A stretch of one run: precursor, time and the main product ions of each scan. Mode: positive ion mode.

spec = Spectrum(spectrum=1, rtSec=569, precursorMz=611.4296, peakList=[(84.9930,47),(297.1928,86),(338.1740,90),(339.1814,38),(355.1777,999),(356.1809,227),(357.1877,34),(609.4215,72),(611.4314,154)])

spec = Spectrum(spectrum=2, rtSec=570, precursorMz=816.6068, peakList=[(86.0603,34),(104.0741,156),(105.0775,38),(132.0732,47),(146.9550,100),(184.0509,987),(185.0528,88),(339.1907,32),(613.5518,53),(614.5667,39),(635.5385,96),(636.5438,42),(747.4968,91),(748.5140,45),(755.5031,39),(757.5211,31),(759.5356,334),(760.5376,175),(761.5352,36),(798.5964,346),(799.5938,199),(800.6063,64),(813.5612,104),(813.6348,47),(813.6722,54),(814.5857,243),(816.6027,999)])

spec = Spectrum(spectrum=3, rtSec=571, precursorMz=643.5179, peakList=[(79.0174,31),(94.0311,31),(95.0516,44),(97.0689,36),(109.0687,31),(119.0555,50),(133.0729,31),(147.0907,32),(245.2092,39),(256.2472,54),(262.2371,687),(263.2395,168),(264.2527,179),(265.2570,37),(280.2491,360),(281.2532,61),(334.3001,42),(339.1796,49),(341.1960,48),(355.1758,44),(500.4789,999),(501.4832,367),(502.4927,285),(503.5009,65),(518.4904,929),(519.4934,351),(520.5051,326),(521.5110,83),(625.5084,38),(640.4474,79),(641.4469,138)])

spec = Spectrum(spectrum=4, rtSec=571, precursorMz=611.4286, peakList=[(84.9936,62),(195.1525,47),(297.1916,105),(338.1755,129),(339.1779,54),(355.1777,999),(356.1809,278),(357.1876,38),(502.3096,37),(595.4340,30),(608.6661,41),(609.4221,132),(611.4296,189)])

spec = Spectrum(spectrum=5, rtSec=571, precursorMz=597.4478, peakList=[(119.0550,16),(147.0892,16),(163.0503,27),(209.1108,15),(339.1816,97),(340.1907,15),(341.1982,225),(342.2001,56),(343.2127,78),(594.4203,262),(595.4308,495),(597.4485,999)])

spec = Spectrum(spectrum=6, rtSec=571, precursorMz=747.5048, peakList=[(184.0506,229),(185.0543,27),(313.2610,19),(428.3676,27),(491.2570,60),(492.2612,16),(493.2726,7),(495.2890,16),(497.3037,145),(498.3070,38),(744.5906,18),(745.4965,14),(745.5977,14),(747.5045,999)])

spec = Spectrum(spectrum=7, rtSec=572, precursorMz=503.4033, peakList=[(91.0186,21),(93.0355,24),(99.0469,25),(105.0395,48),(109.0682,24),(135.0878,45),(145.0756,28),(151.0880,26),(159.0917,32),(161.0771,25),(161.1025,25),(165.0641,23),(173.1053,21),(184.8634,30),(187.1286,23),(245.1317,34),(249.1655,23),(321.2971,32),(361.2558,22),(362.2624,29),(379.2720,62),(485.3316,26),(500.3793,46),(501.2677,22),(501.3401,44),(501.3888,48),(503.4032,999)])

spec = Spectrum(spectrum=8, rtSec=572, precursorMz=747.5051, peakList=[(184.0510,106),(185.0543,9),(239.2185,9),(243.0658,6),(313.2607,20),(314.2642,6),(428.3663,8),(475.3214,9),(491.2586,72),(492.2630,18),(493.2679,6),(495.2873,9),(497.3058,151),(498.3092,50),(499.3111,9),(744.5877,9),(745.5872,6),(747.5052,999)])

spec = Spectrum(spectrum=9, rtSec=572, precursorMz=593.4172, peakList=[(107.0530,7),(119.0565,7),(171.0921,5),(211.1288,6),(323.1920,5),(337.1664,88),(338.1695,19),(339.1813,20),(341.1982,21),(355.1779,40),(356.1785,7),(590.4502,7),(591.4036,12),(593.4175,999)])

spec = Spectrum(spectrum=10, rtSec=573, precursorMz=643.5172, peakList=[(79.0171,31),(93.0353,35),(95.0525,42),(97.0669,39),(109.0693,33),(123.0872,34),(126.0026,61),(245.2073,47),(256.2462,50),(262.2369,674),(263.2392,148),(264.2530,220),(265.2567,43),(280.2496,285),(281.2529,62),(325.2058,35),(334.2998,45),(337.1654,54),(339.1813,72),(341.1982,55),(355.1753,50),(357.1901,37),(373.1936,40),(500.4794,999),(501.4826,349),(502.4940,324),(503.4978,113),(518.4895,966),(519.4943,362),(520.5051,379),(521.5119,59),(625.5123,40),(640.4642,69),(640.5283,34),(641.4627,225),(641.5352,36)])

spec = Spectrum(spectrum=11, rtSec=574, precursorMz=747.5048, peakList=[(91.0044,7),(184.0509,70),(239.2207,11),(243.0667,7),(313.2603,22),(314.2652,7),(475.3235,8),(491.2579,80),(492.2609,25),(497.3045,187),(498.3080,55),(499.3100,10),(747.5051,999)])

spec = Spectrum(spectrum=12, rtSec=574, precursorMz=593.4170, peakList=[(81.0330,7),(83.0504,9),(107.0542,8),(121.0710,10),(125.0655,6),(133.0725,8),(135.0513,7),(145.0740,8),(147.0548,8),(149.0694,8),(149.1023,6),(157.0734,10),(159.0920,7),(161.0732,7),(163.0488,12),(167.0459,7),(169.0739,7),(171.0942,9),(173.1099,6),(175.0528,6),(177.0665,6),(311.1891,6),(323.1857,6),(325.2001,9),(337.1667,95),(338.1695,22),(339.1819,36),(340.1801,6),(341.1997,34),(355.1779,45),(356.1801,9),(489.3551,8),(527.3972,8),(590.4357,11),(591.4133,24),(593.4173,999)])

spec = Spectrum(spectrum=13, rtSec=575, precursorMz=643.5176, peakList=[(81.0346,38),(91.0199,40),(95.0520,45),(97.0672,31),(107.0545,36),(109.0689,40),(133.0733,54),(245.2100,34),(256.2450,62),(262.2370,680),(263.2409,154),(264.2523,287),(265.2520,36),(280.2492,364),(281.2521,64),(325.2050,33),(334.2984,50),(339.1801,144),(340.1877,31),(341.1955,51),(355.1793,47),(357.1929,69),(500.4789,950),(501.4825,405),(502.4962,420),(503.4971,135),(518.4899,999),(519.4941,330),(520.5043,500),(521.5108,119),(522.5145,38),(625.5049,52),(640.4556,55),(641.4415,162),(641.4731,199)])

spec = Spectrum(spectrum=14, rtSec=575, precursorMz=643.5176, peakList=[(83.0498,54),(121.0717,68),(126.0019,34),(135.0880,62),(245.2101,32),(256.2449,52),(262.2372,700),(263.2399,135),(264.2527,367),(265.2571,80),(280.2500,379),(281.2522,68),(325.1988,38),(334.2994,61),(339.1827,132),(340.1836,31),(355.1780,33),(357.1953,45),(500.4788,999),(501.4820,392),(502.4936,515),(503.4963,178),(518.4907,967),(519.4930,382),(520.5037,494),(521.5084,143),(522.5104,35),(625.5055,60),(640.4580,59),(641.4331,154),(641.4690,190)])

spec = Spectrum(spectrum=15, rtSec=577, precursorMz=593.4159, peakList=[(95.0522,7),(105.0356,6),(119.0552,6),(121.0739,6),(133.0723,7),(145.0744,8),(159.0887,8),(161.1093,9),(165.0664,6),(207.0448,5),(213.1454,5),(215.1606,7),(225.1451,5),(281.1733,6),(309.3155,5),(310.2926,6),(323.1853,5),(325.1999,11),(337.1661,37),(338.1725,14),(339.1828,21),(340.1835,10),(341.2003,23),(355.1820,9),(497.2690,11),(497.3889,6),(525.3765,6),(590.3995,9),(590.4730,13),(591.4048,38),(591.4456,27),(591.5195,8),(593.4169,999)])

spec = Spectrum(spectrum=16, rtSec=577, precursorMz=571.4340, peakList=[(107.0539,220),(119.0548,186),(123.0509,177),(133.0715,236),(145.0749,441),(147.0900,191),(149.0682,278),(159.0921,256),(161.0692,178),(171.0925,330),(173.1084,383),(175.0864,203),(177.0670,330),(189.1066,216),(191.0844,233),(195.0948,209),(197.1124,250),(199.0916,178),(199.1256,179),(201.1065,267),(209.1126,319),(211.1268,203),(213.1078,178),(223.1294,256),(227.1227,208),(239.1255,202),(251.1633,867),(267.1583,197),(269.1736,595),(279.1608,845),(297.1706,999),(298.1759,267),(315.1848,362),(569.4131,435),(569.4880,205),(571.4290,603)])

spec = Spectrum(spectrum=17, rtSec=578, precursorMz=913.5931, peakList=[(104.0733,31),(132.0692,13),(184.0492,12),(305.9707,17),(313.2594,17),(314.2633,12),(343.1817,12),(353.2549,11),(371.2465,21),(373.1828,9),(427.2793,12),(445.2916,21),(446.3016,13),(517.2814,15),(518.2769,9),(579.2766,10),(593.4161,15),(595.4421,9),(657.3619,14),(658.3575,11),(659.3586,65),(660.3609,10),(683.5240,205),(684.5282,228),(685.5302,72),(747.4979,23),(751.5354,10),(909.5468,18),(909.6109,9),(910.5503,51),(910.6226,20),(910.7231,160),(911.5565,32),(911.6287,31),(911.7224,119),(913.5925,999)])

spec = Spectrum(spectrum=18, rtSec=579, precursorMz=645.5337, peakList=[(81.0338,46),(93.0361,31),(97.0678,52),(109.0690,57),(111.0851,49),(121.0720,48),(126.0012,32),(133.0727,33),(135.0895,48),(256.2491,54),(262.2374,614),(263.2392,129),(264.2527,772),(265.2567,179),(280.2489,422),(281.2535,76),(313.2014,37),(334.2994,55),(339.1824,39),(343.2132,113),(344.2153,36),(500.4795,805),(501.4823,335),(502.4946,979),(503.4971,344),(504.4986,65),(518.4903,792),(519.4927,278),(520.5056,999),(521.5094,371),(522.5125,80),(625.4995,33),(627.5240,36),(642.4717,55),(643.4407,135),(643.4901,96)])

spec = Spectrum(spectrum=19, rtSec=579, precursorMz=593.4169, peakList=[(107.0521,19),(119.0581,19),(121.0707,22),(131.0536,17),(133.0722,19),(143.0581,31),(145.0763,28),(147.0898,21),(148.0935,19),(175.0867,18),(184.8654,18),(185.1080,23),(199.1262,24),(307.2115,19),(310.3011,36),(312.3194,17),(318.2036,18),(325.2013,30),(327.3242,21),(337.1687,85),(339.1829,127),(340.1914,23),(341.1952,55),(343.2080,20),(355.1801,24),(429.3234,20),(497.2777,24),(517.3829,18),(553.4572,21),(579.4394,19),(590.4466,37),(590.4796,48),(591.4058,133),(591.4554,63),(591.4880,68),(593.4185,999)])

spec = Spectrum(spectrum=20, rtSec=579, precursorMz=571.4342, peakList=[(95.0518,187),(105.0367,162),(119.0545,141),(131.0560,158),(135.0503,130),(145.0744,167),(147.0901,113),(149.0712,175),(169.0747,102),(171.0913,294),(173.0708,105),(175.0842,122),(177.0652,149),(196.1017,109),(197.1102,99),(199.0897,98),(213.1431,126),(237.1445,111),(239.1611,96),(251.1625,323),(253.1754,99),(269.1746,105),(279.1579,203),(284.2779,146),(297.1685,235),(299.1845,172),(313.1687,440),(314.1697,111),(315.1835,228),(471.3399,174),(504.4061,180),(527.3981,123),(568.4249,152),(569.4156,999),(569.4757,235),(571.4319,954)])

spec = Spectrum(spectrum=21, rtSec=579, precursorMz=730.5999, peakList=[(84.9935,65),(93.0358,44),(95.0521,39),(109.0704,51),(133.0731,35),(135.0892,73),(147.0905,97),(149.1054,60),(159.0900,61),(161.1077,50),(173.1092,35),(175.1234,42),(184.0496,109),(189.1411,35),(229.1746,42),(243.1912,50),(257.2110,35),(285.2069,64),(321.3033,55),(322.3056,50),(349.1862,127),(352.2532,113),(369.2878,42),(369.3453,41),(383.3589,184),(428.3681,548),(429.3730,115),(476.2750,92),(608.5001,159),(609.5035,68),(727.5011,77),(727.5938,65),(728.5173,59),(728.5504,58),(728.5934,57),(730.5984,999)])

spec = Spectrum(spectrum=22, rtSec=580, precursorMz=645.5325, peakList=[(81.0341,42),(93.0357,39),(95.0513,61),(97.0674,43),(107.0525,39),(109.0697,45),(111.0859,48),(121.0712,59),(126.0018,47),(135.0880,65),(256.2480,61),(262.2371,468),(263.2407,79),(264.2530,917),(265.2554,220),(280.2492,442),(281.2515,75),(282.2607,30),(313.2021,50),(343.2132,220),(344.2167,32),(357.1921,32),(500.4795,580),(501.4816,223),(502.4936,969),(503.4974,362),(504.5037,89),(518.4906,546),(519.4922,181),(520.5063,999),(521.5088,381),(522.5163,80),(627.5225,50),(642.4756,47),(643.4895,134)])

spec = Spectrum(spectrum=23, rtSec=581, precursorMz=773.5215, peakList=[(135.0902,7),(161.1085,7),(184.0509,214),(185.0520,10),(215.1586,7),(223.0460,12),(239.2197,15),(284.9957,12),(299.0483,16),(313.2627,13),(314.2639,9),(341.0103,10),(355.0600,47),(356.0607,18),(359.0188,8),(360.2134,8),(371.0913,13),(371.2399,11),(383.3572,8),(385.2675,7),(429.0837,11),(497.3040,147),(498.3091,36),(499.3153,9),(517.2754,56),(518.2805,17),(518.4863,7),(753.6169,6),(770.5462,13),(770.6009,11),(771.5494,28),(771.6243,30),(773.5215,999)])

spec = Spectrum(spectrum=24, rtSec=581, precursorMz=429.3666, peakList=[(135.0530,48),(137.0679,46),(139.0467,35),(149.0709,118),(159.0932,47),(163.0877,181),(165.0662,999),(166.0703,111),(175.0892,68),(177.0678,161),(177.1037,47),(187.0894,40),(191.0835,181),(201.1049,33),(205.1016,117),(219.1202,82),(233.1373,45),(427.2974,33),(429.3662,160)])

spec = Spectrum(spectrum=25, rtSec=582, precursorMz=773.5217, peakList=[(184.0510,175),(185.0539,8),(223.0454,12),(225.0263,7),(226.0234,6),(239.2200,11),(281.0372,13),(284.9949,21),(299.0483,31),(313.2623,22),(314.2638,8),(341.0063,15),(355.0602,62),(356.0601,21),(359.0191,34),(360.0175,10),(371.0941,19),(371.2455,8),(373.0767,7),(383.3563,7),(389.2673,6),(429.0811,18),(430.0815,7),(431.0757,6),(475.3214,9),(497.3048,177),(498.3084,50),(499.3054,17),(517.2760,80),(518.2788,20),(770.5183,8),(770.5977,7),(771.5283,13),(771.5789,17),(771.6298,27),(773.5213,999)])

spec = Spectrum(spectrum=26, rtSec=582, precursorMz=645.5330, peakList=[(95.0521,31),(121.0715,43),(126.0020,33),(135.0886,39),(256.2459,40),(262.2373,275),(263.2410,68),(264.2530,741),(265.2556,151),(280.2495,354),(281.2530,73),(500.4789,464),(501.4812,141),(502.4942,999),(503.4985,382),(504.5010,86),(518.4894,408),(519.4941,146),(520.5056,928),(521.5083,347),(522.5114,85),(627.5248,59),(642.4847,43),(643.4861,154)])

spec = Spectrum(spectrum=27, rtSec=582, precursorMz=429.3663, peakList=[(109.0684,38),(119.0544,37),(133.0723,44),(135.0853,39),(137.0666,57),(149.0725,100),(159.0549,33),(161.0354,33),(161.1052,37),(163.0858,205),(165.0663,999),(166.0696,153),(167.0470,34),(171.0952,31),(175.0862,59),(176.0596,56),(176.0918,33),(177.0665,184),(177.1039,81),(178.0759,44),(187.0865,37),(191.0838,128),(201.1073,43),(203.0881,36),(205.1058,166),(205.1432,46),(213.1046,40),(215.1249,31),(219.1185,70),(227.1601,36),(233.1341,123),(247.1501,35),(367.2071,37),(427.2073,71),(427.2932,171),(429.3683,221)])

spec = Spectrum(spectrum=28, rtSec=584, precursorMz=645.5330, peakList=[(95.0522,47),(97.0674,30),(121.0727,34),(126.0013,32),(135.0886,61),(256.2480,61),(262.2369,245),(263.2416,35),(264.2527,851),(265.2564,154),(280.2486,377),(281.2533,102),(282.2641,31),(500.4798,349),(501.4821,136),(502.4940,980),(503.4973,361),(504.5013,64),(518.4907,343),(519.4948,130),(520.5049,999),(521.5088,375),(522.5149,80),(642.4743,47),(643.4878,214)])

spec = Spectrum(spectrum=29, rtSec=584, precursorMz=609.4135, peakList=[(81.0329,109),(84.9937,120),(107.0527,230),(119.0577,201),(135.0529,138),(159.0899,130),(175.1234,114),(177.1395,126),(188.0231,642),(195.1548,119),(239.2206,166),(250.2001,136),(297.1978,425),(299.2877,162),(325.2009,157),(337.1662,666),(338.1745,597),(339.1816,386),(343.2152,113),(351.1828,151),(352.3864,136),(353.1682,219),(353.1961,290),(354.1728,113),(355.1793,578),(357.1920,270),(549.3873,202),(553.4196,148),(573.4224,110),(577.3796,422),(578.3913,152),(591.4013,262),(593.4228,112),(606.4136,132),(606.4745,425),(607.4280,999)])

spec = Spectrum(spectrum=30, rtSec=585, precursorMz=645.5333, peakList=[(93.0377,33),(95.0515,37),(97.0669,39),(121.0708,51),(126.0023,40),(135.0892,49),(256.2478,41),(262.2372,223),(263.2396,31),(264.2530,795),(265.2554,166),(280.2491,354),(281.2527,74),(500.4782,263),(501.4810,84),(502.4944,999),(503.4979,359),(504.5012,71),(518.4890,233),(519.4919,77),(520.5060,953),(521.5074,369),(522.5158,65),(583.4700,35),(627.5202,48),(642.4749,32),(643.4910,205)])

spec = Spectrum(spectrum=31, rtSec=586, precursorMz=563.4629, peakList=[(121.0740,15),(135.0878,9),(144.0735,19),(147.0512,9),(161.1123,9),(169.0750,10),(173.1069,9),(201.1425,11),(251.1111,10),(264.2663,12),(282.2663,51),(291.1813,12),(299.2891,13),(305.1375,15),(306.1905,39),(309.1709,22),(310.3011,51),(311.3051,9),(377.2931,34),(403.3147,14),(405.2875,42),(406.2893,10),(431.3092,15),(432.3075,11),(435.3276,10),(449.3145,10),(464.3645,12),(501.3886,32),(520.4684,13),(525.3798,10),(533.4609,9),(560.4280,43),(560.5193,18),(561.1265,10),(561.4377,101),(563.4622,999)])

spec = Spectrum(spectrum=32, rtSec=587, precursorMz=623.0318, peakList=[(269.9217,37),(331.9439,75),(351.9502,80),(353.9460,51),(393.9637,188),(395.9586,44),(413.9701,119),(415.9662,114),(455.9828,152),(457.9789,54),(475.9900,178),(477.9845,316),(540.0034,872),(541.0067,88),(558.0141,267),(621.4473,38),(623.0314,999)])

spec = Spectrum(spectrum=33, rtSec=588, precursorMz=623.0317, peakList=[(84.9936,51),(289.9286,75),(290.9129,41),(329.9443,42),(331.9419,81),(351.9496,79),(353.9447,41),(373.9532,41),(393.9623,183),(395.9584,42),(413.9711,145),(415.9647,125),(455.9819,174),(457.9778,61),(475.9897,213),(477.9846,317),(478.9803,47),(540.0033,906),(541.0054,103),(558.0145,326),(620.4533,41),(623.0312,999)])

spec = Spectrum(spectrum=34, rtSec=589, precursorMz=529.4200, peakList=[(132.0597,9),(133.0722,11),(135.0900,10),(165.0634,8),(169.1320,8),(187.1270,8),(203.1210,8),(226.9290,8),(247.0748,34),(265.0878,26),(287.1468,9),(429.3280,30),(430.3354,11),(447.3367,43),(448.3366,10),(467.3500,9),(483.3724,9),(486.4041,8),(513.3896,88),(514.4121,12),(526.3922,23),(526.5928,15),(527.4056,235),(527.4693,11),(529.4188,999)])

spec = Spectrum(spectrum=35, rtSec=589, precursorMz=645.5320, peakList=[(81.0341,53),(97.0668,36),(107.0525,38),(109.0691,44),(121.0728,61),(135.0893,49),(163.0512,74),(256.2480,39),(262.2347,140),(263.2383,40),(264.2527,706),(265.2559,135),(280.2496,311),(281.2525,81),(295.1576,57),(313.1694,108),(313.2066,65),(343.2139,460),(344.2148,90),(357.1947,33),(392.2701,40),(500.4807,287),(501.4824,98),(502.4934,939),(503.4977,432),(504.5011,53),(518.4894,233),(519.4920,53),(520.5063,999),(521.5101,377),(522.5151,79),(582.4555,59),(583.4661,55),(627.5272,46),(642.4776,84),(643.4879,336)])

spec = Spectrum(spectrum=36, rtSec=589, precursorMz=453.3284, peakList=[(187.0146,999),(188.0180,101),(205.0261,55),(453.3288,129)])

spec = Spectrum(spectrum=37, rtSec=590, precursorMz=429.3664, peakList=[(135.0517,38),(137.0687,65),(149.0698,132),(151.0488,35),(159.0924,32),(163.0873,172),(165.0663,999),(166.0697,129),(167.0458,67),(173.1089,43),(175.0878,78),(177.0680,205),(187.0890,46),(191.0847,176),(192.0885,38),(201.1065,45),(205.1006,161),(219.1200,97),(233.1368,40),(247.1526,39),(429.3654,120)])

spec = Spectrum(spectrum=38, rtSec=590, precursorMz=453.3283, peakList=[(187.0143,999),(188.0172,122),(205.0248,45),(453.3278,126)])

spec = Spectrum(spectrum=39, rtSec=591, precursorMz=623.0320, peakList=[(289.9298,60),(290.9128,41),(331.9433,99),(351.9482,73),(353.9469,41),(373.9558,37),(393.9618,174),(413.9710,99),(415.9646,97),(455.9821,158),(457.9788,41),(475.9883,178),(477.9853,305),(478.9823,41),(540.0039,861),(541.0049,112),(558.0143,250),(623.0308,999)])

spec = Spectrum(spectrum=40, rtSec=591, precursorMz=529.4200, peakList=[(101.0416,16),(107.0537,31),(121.0705,17),(125.0640,19),(131.0570,17),(145.0758,17),(147.0875,23),(158.9378,18),(181.0629,55),(189.0637,23),(197.1126,18),(215.1223,43),(247.0735,17),(265.0856,23),(271.1505,21),(327.2166,17),(429.3249,23),(443.3468,19),(513.3928,47),(514.3930,28),(526.3948,46),(527.4077,339),(529.4197,999)])

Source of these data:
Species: Sarcophyton glaucum
MS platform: maXis
Genotype: clade D
Extract: dichloromethane-methanol (1:1)
Method: C18 reverse phase, ESI positive, maXis
Material: soft coral tissue, dried
Latitude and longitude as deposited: 7.83 N, 134.52 E
Dataset: Sarcophyton coral samples from Palau
Repository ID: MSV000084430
